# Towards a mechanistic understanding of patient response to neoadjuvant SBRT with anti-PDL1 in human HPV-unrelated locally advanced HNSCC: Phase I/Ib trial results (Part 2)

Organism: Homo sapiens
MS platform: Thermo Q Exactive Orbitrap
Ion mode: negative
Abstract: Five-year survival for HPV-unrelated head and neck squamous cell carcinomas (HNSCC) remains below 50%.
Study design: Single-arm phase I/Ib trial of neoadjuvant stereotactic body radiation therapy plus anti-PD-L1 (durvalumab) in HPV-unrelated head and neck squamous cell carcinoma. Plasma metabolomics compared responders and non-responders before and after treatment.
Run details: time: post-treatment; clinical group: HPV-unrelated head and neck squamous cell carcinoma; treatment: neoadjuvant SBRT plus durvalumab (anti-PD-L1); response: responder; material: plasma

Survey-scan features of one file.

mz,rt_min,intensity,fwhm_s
215.057,2.34,2.4e4,3
365.218,2.34,9.8e4,16
453.271,2.34,9.2e4,36
224.068,2.34,8.3e4,17
261.064,2.34,3.1e4,16
173.070,2.34,2.9e4,10
268.059,2.34,2.8e4,13
91.005,2.34,2.6e4,16
279.111,2.34,2.5e4,7
129.045,2.34,2.4e4,11
151.014,2.34,2.4e4,5
135.006,2.34,2.2e4,5
253.048,2.34,2.1e4,3
140.024,2.36,1.8e5,23
154.027,2.36,1.5e5,5
181.051,2.36,1.3e5,19
79.029,2.36,1.3e5,23
121.039,2.36,1.1e5,33
67.029,2.36,9.6e4,22
222.053,2.36,9.4e4,22
134.058,2.36,7.8e4,22
179.035,2.36,5.3e4,17
208.037,2.36,5.3e4,20
219.042,2.36,4.8e4,18
183.050,2.36,4.5e4,16
127.016,2.36,3.4e4,9
151.061,2.36,3.3e4,13
175.036,2.36,2.6e4,19
186.053,2.36,2.3e4,4
226.061,2.36,2.2e4,2
234.053,2.37,6.7e4,22
184.038,2.37,3.3e4,23
131.023,2.37,2.6e4,3
193.038,2.37,3.2e4,15
166.040,2.37,1.9e4,3
249.186,2.38,5.8e4,2
276.100,2.38,2.1e4,4
857.519,2.40,4.0e4,3
117.032,2.40,2.2e4,2
151.014,2.41,1.8e4,2
299.259,2.41,2.9e4,3
136.998,2.42,3.3e4,12
150.041,2.42,2.4e4,8
235.037,2.42,2.4e4,6
114.018,2.42,2.1e4,26
148.070,2.43,2.2e4,19
173.029,2.43,2.1e4,4
198.061,2.43,2.1e4,4
209.046,2.45,1.9e4,2
500.278,2.45,5.3e4,4
122.071,2.45,1.8e4,6
883.534,2.47,2.2e4,4
301.217,2.47,1.2e5,2
454.273,2.47,1.6e4,4
468.289,2.47,1.4e4,5
141.030,2.48,2.7e4,7
154.027,2.49,1.2e5,3
251.201,2.49,9.8e4,2
127.016,2.49,2.7e4,6
168.019,2.49,2.5e4,15
203.068,2.49,2.5e4,8
232.037,2.49,2.2e4,3
186.053,2.49,2.2e4,4
247.074,2.49,2.0e4,4
110.043,2.49,1.8e4,6
186.005,2.49,1.8e4,2
83.000,2.49,1.8e4,3
834.522,2.51,1.9e4,4
213.185,2.52,1.2e5,3
214.109,2.52,1.7e4,11
154.027,2.53,8.3e4,4
196.038,2.53,1.8e4,5
151.014,2.53,1.7e4,5
607.513,2.54,9.1e4,2
373.205,2.54,3.3e4,2
833.519,2.54,3.1e4,7
278.116,2.54,1.8e4,4
203.093,2.54,1.4e4,6
172.070,2.54,2.4e4,3
215.057,2.54,1.4e4,5
239.201,2.55,2.9e4,4
859.534,2.56,2.8e4,5
747.566,2.56,2.2e4,19
139.050,2.56,1.3e4,5
476.278,2.56,1.1e5,3
134.893,2.56,1.0e5,3
816.576,2.56,7.3e4,16
803.564,2.56,6.1e4,5
136.890,2.56,3.3e4,9
297.243,2.56,3.2e4,2
828.575,2.56,2.7e4,19
854.591,2.56,2.3e4,15
826.560,2.56,2.2e4,8
215.104,2.56,2.0e4,12
534.409,2.56,2.0e4,16
176.093,2.56,1.9e4,19
842.591,2.56,1.6e4,5
164.082,2.56,1.5e4,8
170.071,2.56,1.5e4,3
228.100,2.56,1.3e4,3
